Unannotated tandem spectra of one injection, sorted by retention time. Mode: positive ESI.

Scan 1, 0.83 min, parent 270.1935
83.089 | 43
96.085 | 61
98.063 | 202
112.087 | 60
126.028 | 67
137.108 | 52
138.127 | 99
141.095 | 51
152.084 | 47
183.149 | 220
211.145 | 1000
212.145 | 123
253.164 | 103
270.194 | 616

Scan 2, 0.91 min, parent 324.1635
164.092 | 357
178.091 | 120
183.149 | 197
195.076 | 100
200.151 | 165
210.090 | 1000
211.090 | 87
213.087 | 124
229.156 | 390
269.161 | 189
272.135 | 675
273.139 | 126
292.164 | 475
301.159 | 122

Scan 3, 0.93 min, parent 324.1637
112.087 | 118
164.092 | 255
183.150 | 366
195.082 | 83
200.151 | 186
201.084 | 129
210.090 | 1000
213.088 | 120
229.154 | 216
269.163 | 526
272.135 | 676
273.142 | 104
292.165 | 726
301.161 | 298

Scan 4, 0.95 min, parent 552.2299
91.056 | 36
119.052 | 30
136.077 | 557
137.080 | 63
159.073 | 31
187.075 | 65
203.104 | 1000
204.107 | 125
257.831 | 36
350.133 | 65
360.163 | 32
414.188 | 38
526.996 | 35
550.254 | 30

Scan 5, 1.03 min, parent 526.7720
110.070 | 458
129.104 | 219
155.083 | 323
169.141 | 149
178.136 | 181
203.102 | 330
223.154 | 403
244.132 | 156
251.148 | 167
254.147 | 194
373.173 | 1000
376.186 | 142
412.207 | 156
440.221 | 122

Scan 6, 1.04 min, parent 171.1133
86.095 | 164
87.058 | 41
88.937 | 64
112.043 | 48
114.093 | 183
126.090 | 162
126.970 | 46
143.116 | 78
144.115 | 41
148.025 | 53
149.001 | 50
154.084 | 68
162.008 | 53
171.114 | 1000

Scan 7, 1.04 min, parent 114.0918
86.058 | 45
90.948 | 72
100.935 | 57
114.093 | 1000

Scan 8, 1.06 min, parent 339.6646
84.046 | 97
86.061 | 275
116.072 | 213
120.082 | 1000
129.103 | 85
143.084 | 113
165.056 | 85
175.120 | 125
177.105 | 910
178.108 | 99
187.078 | 109
239.101 | 157
244.123 | 74
281.101 | 79

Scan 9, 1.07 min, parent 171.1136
84.935 | 55
86.095 | 84
90.901 | 50
98.098 | 109
99.058 | 84
110.010 | 130
110.972 | 105
126.090 | 164
128.951 | 122
131.928 | 55
132.952 | 71
143.117 | 92
153.082 | 92
171.115 | 1000

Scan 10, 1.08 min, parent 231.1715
85.953 | 76
86.097 | 768
87.102 | 128
116.071 | 497
117.075 | 410
132.103 | 346
156.120 | 78
159.114 | 81
181.105 | 90
185.169 | 125
194.082 | 87
201.060 | 96
221.069 | 81
231.173 | 1000

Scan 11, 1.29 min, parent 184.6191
86.097 | 375
93.044 | 47
110.071 | 1000
111.073 | 82
115.965 | 64
116.969 | 43
138.066 | 161
141.962 | 137
142.961 | 83
143.962 | 93
156.077 | 69
159.971 | 72
164.118 | 77
166.059 | 124

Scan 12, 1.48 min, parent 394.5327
84.046 | 583
84.082 | 390
102.054 | 787
110.071 | 1000
120.080 | 400
130.052 | 617
148.062 | 491
178.135 | 495
187.105 | 241
199.069 | 203
219.146 | 478
247.132 | 214
251.149 | 278
376.189 | 498

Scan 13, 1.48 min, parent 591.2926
84.043 | 190
110.073 | 322
138.058 | 183
178.137 | 361
185.092 | 90
223.156 | 146
251.153 | 176
332.146 | 227
361.198 | 93
424.723 | 90
474.759 | 93
517.770 | 116
582.278 | 123
591.292 | 1000

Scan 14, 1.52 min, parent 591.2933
110.072 | 146
157.099 | 94
178.135 | 189
185.095 | 130
223.156 | 121
251.154 | 100
332.149 | 270
333.148 | 111
361.197 | 111
376.194 | 175
424.718 | 92
463.148 | 107
474.244 | 103
591.291 | 1000

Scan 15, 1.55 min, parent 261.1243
91.054 | 29
98.060 | 68
107.050 | 250
119.049 | 20
126.068 | 19
136.077 | 446
137.080 | 26
147.043 | 38
154.080 | 34
155.077 | 65
158.931 | 16
219.109 | 36
233.130 | 39
261.125 | 1000

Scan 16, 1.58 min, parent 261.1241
84.963 | 68
91.053 | 53
98.061 | 58
104.052 | 91
107.050 | 420
108.052 | 54
119.050 | 49
136.075 | 603
154.072 | 214
155.087 | 74
197.125 | 48
219.109 | 148
233.134 | 68
261.126 | 1000

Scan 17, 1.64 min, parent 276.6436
82.067 | 152
83.061 | 143
84.042 | 376
101.076 | 143
110.071 | 1000
111.075 | 214
113.117 | 167
122.070 | 138
128.070 | 291
129.072 | 176
209.122 | 490
212.126 | 757
227.093 | 176
227.115 | 171

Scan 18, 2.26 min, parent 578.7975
84.082 | 90
86.101 | 105
120.079 | 149
129.102 | 109
139.088 | 127
167.082 | 112
209.093 | 272
217.119 | 1000
226.118 | 136
245.132 | 98
456.746 | 185
519.271 | 78
519.774 | 85
578.792 | 712

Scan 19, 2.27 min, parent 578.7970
84.045 | 122
129.102 | 167
139.090 | 238
185.086 | 120
203.103 | 163
217.122 | 1000
238.123 | 131
245.125 | 124
292.132 | 142
331.165 | 131
355.187 | 137
419.722 | 163
576.279 | 208
578.799 | 766

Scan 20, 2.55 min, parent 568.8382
86.097 | 38
115.087 | 20
129.103 | 51
133.061 | 30
198.124 | 40
213.088 | 71
226.119 | 104
228.171 | 22
230.114 | 1000
231.117 | 110
329.183 | 29
339.205 | 43
468.245 | 25

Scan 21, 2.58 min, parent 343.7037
86.098 | 245
112.087 | 213
127.086 | 121
132.101 | 186
142.097 | 385
155.082 | 102
169.110 | 99
183.113 | 107
185.165 | 101
186.135 | 126
197.102 | 98
214.131 | 324
229.155 | 1000
311.187 | 137

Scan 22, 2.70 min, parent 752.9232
86.097 | 133
173.128 | 122
183.150 | 122
198.125 | 136
211.144 | 125
215.140 | 1000
226.118 | 341
229.155 | 139
316.184 | 112
340.164 | 292
453.246 | 200
635.346 | 197
653.362 | 509
654.360 | 221

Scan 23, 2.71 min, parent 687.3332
120.082 | 65
167.083 | 66
185.092 | 60
189.088 | 71
207.114 | 45
212.102 | 142
217.084 | 139
229.155 | 1000
230.160 | 130
288.119 | 117
440.251 | 304
441.255 | 74
535.264 | 61
535.764 | 45

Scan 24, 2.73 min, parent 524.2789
171.150 | 216
195.116 | 47
199.146 | 129
217.137 | 101
245.111 | 64
376.684 | 111
377.179 | 51
398.213 | 34
425.211 | 1000
425.712 | 427
426.216 | 71
480.257 | 74
481.257 | 39
508.250 | 35

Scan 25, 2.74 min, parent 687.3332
120.084 | 241
156.077 | 112
189.087 | 156
197.134 | 132
211.145 | 138
212.100 | 199
215.138 | 112
217.082 | 286
229.156 | 1000
244.123 | 138
327.172 | 125
440.267 | 212
601.272 | 118
685.369 | 933

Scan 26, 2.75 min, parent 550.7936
115.959 | 122
116.069 | 171
136.076 | 463
213.088 | 124
217.135 | 161
229.154 | 159
230.114 | 1000
231.102 | 182
235.145 | 213
245.114 | 134
263.140 | 153
365.217 | 106
399.202 | 107
548.230 | 106

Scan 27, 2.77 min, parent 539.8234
86.097 | 259
153.101 | 148
169.136 | 178
171.115 | 165
173.090 | 189
185.094 | 125
197.129 | 323
215.143 | 168
229.157 | 1000
329.004 | 115
399.205 | 115
451.495 | 148
484.270 | 259
498.493 | 451

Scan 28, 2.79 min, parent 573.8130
118.086 | 32
120.081 | 49
171.149 | 273
199.145 | 110
245.127 | 33
344.183 | 79
425.216 | 36
426.212 | 86
474.745 | 1000
475.244 | 479
475.747 | 188
476.251 | 38
480.261 | 34
508.260 | 33

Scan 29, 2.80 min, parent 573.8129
126.055 | 37
171.151 | 106
199.146 | 158
217.131 | 57
245.128 | 49
344.184 | 40
426.215 | 71
426.719 | 36
474.745 | 1000
475.245 | 628
475.746 | 183
476.248 | 36
480.256 | 59
508.243 | 75

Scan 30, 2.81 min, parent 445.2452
86.098 | 136
127.084 | 128
136.077 | 1000
137.076 | 104
155.084 | 181
217.136 | 403
229.155 | 548
235.145 | 563
236.144 | 178
245.130 | 167
263.139 | 138
383.228 | 619
399.206 | 308
400.208 | 111

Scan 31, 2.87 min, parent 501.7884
136.076 | 389
155.081 | 193
185.169 | 159
213.157 | 376
229.156 | 1000
231.112 | 180
245.131 | 280
261.128 | 184
279.141 | 167
296.675 | 209
367.233 | 159
383.227 | 268
399.203 | 423
465.898 | 184

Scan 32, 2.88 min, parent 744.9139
155.083 | 122
169.133 | 519
197.129 | 123
229.155 | 1000
230.159 | 114
338.139 | 148
409.209 | 229
437.205 | 671
438.203 | 172
527.320 | 105
550.284 | 201
607.311 | 168
624.876 | 188
625.380 | 270

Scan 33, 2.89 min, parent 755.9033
155.083 | 102
169.136 | 247
195.114 | 58
229.153 | 83
245.114 | 75
263.135 | 59
338.137 | 84
360.187 | 67
409.200 | 79
409.240 | 67
437.208 | 55
439.192 | 52
625.880 | 92
755.904 | 1000

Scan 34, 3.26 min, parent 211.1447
86.094 | 234
98.059 | 90
110.062 | 65
138.132 | 94
144.096 | 86
150.030 | 83
153.067 | 104
158.965 | 54
165.127 | 72
166.124 | 68
183.147 | 47
187.075 | 72
194.113 | 76
211.146 | 1000

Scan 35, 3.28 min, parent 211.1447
86.081 | 47
98.062 | 138
114.094 | 49
115.087 | 57
125.987 | 52
138.026 | 68
154.077 | 60
155.077 | 57
163.904 | 81
168.919 | 76
171.006 | 52
172.027 | 65
183.145 | 107
211.146 | 1000

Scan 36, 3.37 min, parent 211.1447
86.097 | 107
90.902 | 61
108.031 | 64
125.992 | 86
138.129 | 68
143.032 | 114
154.049 | 86
154.076 | 138
156.084 | 92
171.969 | 80
185.166 | 68
187.964 | 71
199.068 | 80
211.145 | 1000

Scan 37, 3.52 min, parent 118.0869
96.993 | 102
118.086 | 1000

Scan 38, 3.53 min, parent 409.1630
105.039 | 99
105.054 | 230
139.007 | 60
167.041 | 78
197.132 | 82
236.887 | 71
247.027 | 39
284.893 | 50
289.108 | 174
316.843 | 99
337.835 | 82
395.157 | 53
409.165 | 1000

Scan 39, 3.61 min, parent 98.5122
74.936 | 33
77.007 | 84
78.000 | 331
79.019 | 112
82.996 | 59
86.008 | 73
87.005 | 1000
87.081 | 38
88.024 | 71
89.951 | 25
96.009 | 361

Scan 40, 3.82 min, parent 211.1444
80.047 | 40
86.097 | 50
98.058 | 47
98.072 | 71
114.093 | 90
125.980 | 54
131.930 | 125
137.094 | 64
165.136 | 61
183.146 | 57
211.146 | 1000

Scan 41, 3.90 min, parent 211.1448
84.963 | 101
86.100 | 126
98.066 | 95
124.995 | 66
131.929 | 73
155.153 | 57
165.064 | 66
170.859 | 66
175.145 | 57
185.034 | 69
185.166 | 69
186.171 | 101
211.146 | 1000

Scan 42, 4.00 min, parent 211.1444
84.967 | 75
86.096 | 152
98.061 | 120
101.077 | 88
122.084 | 68
140.141 | 57
146.996 | 80
148.938 | 75
149.058 | 47
152.064 | 52
167.091 | 57
183.151 | 52
194.992 | 60
211.145 | 1000

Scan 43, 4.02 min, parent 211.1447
86.096 | 323
128.986 | 115
138.133 | 155
139.131 | 111
144.001 | 97
175.028 | 173
193.135 | 186
197.128 | 89
211.147 | 1000

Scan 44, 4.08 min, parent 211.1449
86.094 | 192
99.986 | 60
114.969 | 65
117.999 | 62
138.129 | 60
153.067 | 60
155.095 | 75
155.150 | 70
168.901 | 60
183.152 | 127
193.062 | 82
196.960 | 85
211.146 | 1000

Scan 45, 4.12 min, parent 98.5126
77.002 | 53
78.000 | 305
78.870 | 27
79.002 | 28
79.018 | 29
82.996 | 90
86.010 | 27
87.005 | 1000
88.025 | 28
90.948 | 40
90.989 | 57
91.030 | 28
96.012 | 302

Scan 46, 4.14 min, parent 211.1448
86.096 | 73
98.059 | 79
108.918 | 68
113.106 | 76
114.090 | 59
141.013 | 76
142.986 | 76
154.075 | 161
155.154 | 54
167.047 | 68
168.914 | 62
183.151 | 54
183.911 | 68
211.147 | 1000

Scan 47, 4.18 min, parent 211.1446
86.100 | 74
95.091 | 76
98.060 | 138
125.989 | 46
128.043 | 64
131.928 | 44
138.130 | 122
154.077 | 223
166.128 | 57
182.001 | 76
183.148 | 124
195.076 | 53
211.146 | 1000

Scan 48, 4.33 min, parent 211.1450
86.094 | 82
97.996 | 59
99.063 | 59
101.094 | 108
119.961 | 62
142.018 | 62
150.974 | 69
153.064 | 62
154.078 | 108
168.922 | 75
168.977 | 72
183.147 | 79
184.073 | 102
211.145 | 1000

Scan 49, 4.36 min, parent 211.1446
84.960 | 60
86.097 | 205
98.067 | 169
98.095 | 79
99.063 | 42
112.993 | 79
129.934 | 54
136.008 | 51
186.968 | 60
194.000 | 63
194.116 | 63
211.147 | 1000

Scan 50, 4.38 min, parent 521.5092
395.485 | 325
433.485 | 66
442.488 | 756
442.984 | 142
451.489 | 601
451.993 | 99
453.993 | 78
489.485 | 146
498.494 | 1000
498.992 | 72
499.198 | 56
507.499 | 352
507.999 | 62
509.997 | 56

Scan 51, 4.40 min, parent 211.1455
86.099 | 73
98.054 | 80
105.073 | 73
110.090 | 64
113.072 | 61
125.987 | 153
154.092 | 64
167.124 | 70
168.927 | 77
180.070 | 70
183.149 | 96
211.147 | 1000

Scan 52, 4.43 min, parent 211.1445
86.054 | 97
86.095 | 221
118.000 | 69
119.086 | 79
144.995 | 145
154.078 | 93
155.083 | 128
179.107 | 72
183.147 | 135
186.965 | 69
200.140 | 86
211.142 | 1000

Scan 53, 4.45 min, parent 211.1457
82.982 | 59
88.953 | 103
98.062 | 85
114.090 | 165
138.123 | 47
140.964 | 53
154.071 | 82
181.977 | 53
183.152 | 103
188.969 | 65
194.120 | 65
211.146 | 1000

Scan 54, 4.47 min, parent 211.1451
83.088 | 53
86.098 | 102
101.007 | 51
129.934 | 63
129.977 | 51
133.931 | 70
154.076 | 104
166.123 | 66
168.920 | 61
169.952 | 49
170.993 | 58
183.157 | 136
211.146 | 1000

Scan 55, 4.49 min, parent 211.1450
84.957 | 76
86.096 | 223
105.022 | 59
127.088 | 71
151.043 | 59
155.155 | 88
156.075 | 97
161.981 | 84
178.988 | 160
182.905 | 92
183.149 | 198
190.015 | 156
211.148 | 1000

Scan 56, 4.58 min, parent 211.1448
86.099 | 224
87.100 | 106
90.903 | 49
119.049 | 94
145.076 | 102
154.074 | 286
169.094 | 98
184.148 | 73
211.146 | 1000

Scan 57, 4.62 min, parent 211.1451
86.075 | 89
86.097 | 138
120.995 | 61
134.950 | 86
138.129 | 110
149.060 | 86
149.944 | 49
154.073 | 138
166.125 | 61
173.177 | 40
183.141 | 95
200.026 | 70
211.145 | 1000

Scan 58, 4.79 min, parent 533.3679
160.910 | 62
182.000 | 45
201.006 | 54
237.038 | 72
256.968 | 62
285.106 | 58
286.284 | 56
329.986 | 49
408.024 | 47
417.966 | 50
446.530 | 58
488.244 | 58
498.485 | 60
533.365 | 1000

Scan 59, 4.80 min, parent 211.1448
95.090 | 115
97.031 | 91
113.043 | 64
114.088 | 57
131.932 | 95
138.129 | 78
152.147 | 74
153.058 | 54
154.081 | 125
155.076 | 88
155.120 | 74
167.153 | 78
168.982 | 71
211.146 | 1000

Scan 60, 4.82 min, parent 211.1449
86.102 | 102
114.093 | 76
124.111 | 72
127.975 | 92
138.130 | 115
139.135 | 53
150.100 | 66
154.073 | 109
166.151 | 72
170.194 | 49
211.147 | 1000

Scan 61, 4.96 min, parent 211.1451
86.097 | 129
96.044 | 69
123.121 | 76
127.095 | 86
127.982 | 63
138.130 | 167
143.994 | 46
154.073 | 94
155.154 | 58
158.910 | 46
168.916 | 58
168.963 | 61
183.147 | 102
211.146 | 1000

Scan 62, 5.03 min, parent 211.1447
86.097 | 180
98.061 | 96
114.086 | 39
127.983 | 51
140.145 | 67
149.134 | 41
155.157 | 43
186.986 | 51
211.146 | 1000

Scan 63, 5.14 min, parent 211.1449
86.103 | 63
138.130 | 68
154.074 | 130
155.153 | 133
166.999 | 68
167.130 | 65
170.993 | 52
178.004 | 44
181.067 | 70
190.077 | 78
211.146 | 1000

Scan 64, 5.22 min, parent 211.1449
86.094 | 112
98.059 | 115
131.936 | 51
138.129 | 98
154.082 | 78
176.031 | 108
183.152 | 64
211.146 | 1000

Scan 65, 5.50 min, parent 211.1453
86.095 | 64
98.063 | 125
115.094 | 58
125.983 | 38
131.934 | 72
139.085 | 35
156.159 | 67
178.108 | 116
194.112 | 58
211.147 | 1000

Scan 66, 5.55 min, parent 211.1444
84.083 | 65
86.094 | 189
98.060 | 228
127.089 | 67
136.892 | 32
136.976 | 47
138.126 | 55
154.073 | 94
155.165 | 87
166.020 | 57
183.141 | 60
185.944 | 55
196.911 | 47
211.147 | 1000

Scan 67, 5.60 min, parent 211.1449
86.089 | 108
98.061 | 158
105.068 | 86
115.968 | 72
138.131 | 82
153.070 | 100
165.134 | 65
169.068 | 100
170.916 | 97
184.097 | 65
185.164 | 118
195.988 | 111
197.017 | 79
211.147 | 1000

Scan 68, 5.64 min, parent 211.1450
84.955 | 116
86.101 | 75
109.103 | 58
131.936 | 65
137.072 | 65
139.025 | 45
139.088 | 62
154.072 | 62
156.155 | 65
157.105 | 89
165.138 | 62
183.139 | 65
211.146 | 1000

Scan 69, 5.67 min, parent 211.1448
86.095 | 217
98.044 | 55
98.060 | 83
155.151 | 89
211.146 | 1000

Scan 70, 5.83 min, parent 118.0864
76.928 | 88
94.938 | 46
118.088 | 1000

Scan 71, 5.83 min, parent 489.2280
83.048 | 71
85.035 | 34
105.071 | 1000
106.074 | 51
111.047 | 36
119.051 | 132
121.067 | 66
129.034 | 23
129.060 | 23
235.133 | 26
249.115 | 148
369.179 | 25
381.126 | 23
487.352 | 68

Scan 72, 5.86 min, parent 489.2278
85.030 | 37
91.052 | 28
93.073 | 32
103.040 | 25
103.052 | 38
105.070 | 1000
106.074 | 47
119.049 | 150
120.061 | 29
129.058 | 35
191.072 | 35
249.113 | 180
414.105 | 26
487.364 | 188

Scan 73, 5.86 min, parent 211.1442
85.023 | 61
86.096 | 142
139.135 | 61
165.134 | 50
166.104 | 61
183.152 | 131
193.887 | 67
211.146 | 1000

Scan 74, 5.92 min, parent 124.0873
106.073 | 100
108.049 | 117
113.958 | 121
114.021 | 54
115.966 | 83
115.978 | 75
117.957 | 146
124.084 | 1000

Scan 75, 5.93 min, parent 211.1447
86.094 | 82
87.103 | 95
97.078 | 119
98.063 | 95
99.987 | 82
110.067 | 144
127.074 | 78
149.110 | 91
152.938 | 91
170.871 | 111
178.015 | 115
183.145 | 288
194.084 | 91
211.147 | 1000

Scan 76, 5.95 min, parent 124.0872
83.060 | 133
98.941 | 52
106.074 | 59
107.061 | 107
115.942 | 46
116.974 | 90
124.088 | 1000

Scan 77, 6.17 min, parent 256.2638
88.074 | 138
95.084 | 87
96.088 | 87
111.115 | 96
121.989 | 77
158.916 | 70
173.980 | 51
195.100 | 64
195.150 | 87
200.074 | 61
207.800 | 58
208.257 | 45
213.921 | 77
256.266 | 1000

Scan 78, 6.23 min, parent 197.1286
74.928 | 146
98.025 | 155
136.970 | 82
154.072 | 78
169.023 | 123
197.130 | 1000

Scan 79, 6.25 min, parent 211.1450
86.098 | 57
87.093 | 73
96.016 | 60
98.060 | 117
128.993 | 44
149.950 | 89
155.086 | 48
167.143 | 67
168.109 | 101
170.015 | 55
183.148 | 110
193.077 | 44
209.133 | 60
211.146 | 1000

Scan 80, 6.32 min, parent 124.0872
106.068 | 111
113.961 | 70
115.947 | 94
124.089 | 1000

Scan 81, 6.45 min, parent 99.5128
78.000 | 75
79.000 | 162
83.997 | 145
84.996 | 48
87.004 | 361
87.905 | 46
88.005 | 806
89.003 | 145
90.002 | 51
91.017 | 62
93.002 | 83
96.011 | 165
97.011 | 1000
98.006 | 199

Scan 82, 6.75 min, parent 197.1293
97.098 | 153
118.964 | 61
125.115 | 131
125.968 | 135
156.996 | 48
169.142 | 236
197.130 | 1000

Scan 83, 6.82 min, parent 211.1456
86.095 | 137
98.997 | 58
114.092 | 118
131.001 | 77
151.076 | 77
154.074 | 124
169.097 | 132
182.119 | 63
183.150 | 165
185.168 | 74
211.146 | 1000

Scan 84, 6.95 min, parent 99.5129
78.932 | 29
79.000 | 369
79.024 | 59
83.997 | 157
84.997 | 33
87.006 | 102
88.005 | 1000
89.003 | 163
91.990 | 38
93.002 | 35
94.003 | 45
96.010 | 112
97.010 | 978
98.006 | 184

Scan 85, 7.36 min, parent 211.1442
86.098 | 219
98.062 | 71
114.090 | 86
151.116 | 74
154.056 | 68
170.102 | 65
183.150 | 154
184.153 | 74
211.146 | 1000

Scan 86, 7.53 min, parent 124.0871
83.061 | 58
124.087 | 1000

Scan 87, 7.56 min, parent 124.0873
83.060 | 52
96.054 | 33
106.074 | 37
124.088 | 1000

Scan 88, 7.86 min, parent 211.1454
86.096 | 121
100.050 | 55
127.086 | 58
135.115 | 49
154.074 | 72
155.053 | 78
167.081 | 52
183.156 | 78
211.146 | 1000

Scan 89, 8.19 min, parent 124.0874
83.059 | 24
115.960 | 30
124.088 | 1000

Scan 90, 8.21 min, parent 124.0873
83.061 | 83
105.073 | 21
107.059 | 20
115.966 | 32
116.967 | 17
124.088 | 1000

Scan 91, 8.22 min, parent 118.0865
94.944 | 85
118.086 | 1000

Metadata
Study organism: Homo sapiens
Instrument: maXis
Setting: aerobic
Extract: SPE, 100% methanol elution
Medium: brain heart infusion broth
Strain: Porphyromonas uenonis UPII 60-3
Method: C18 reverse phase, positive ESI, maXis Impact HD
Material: culture supernatant
Study: HMP cultures full set
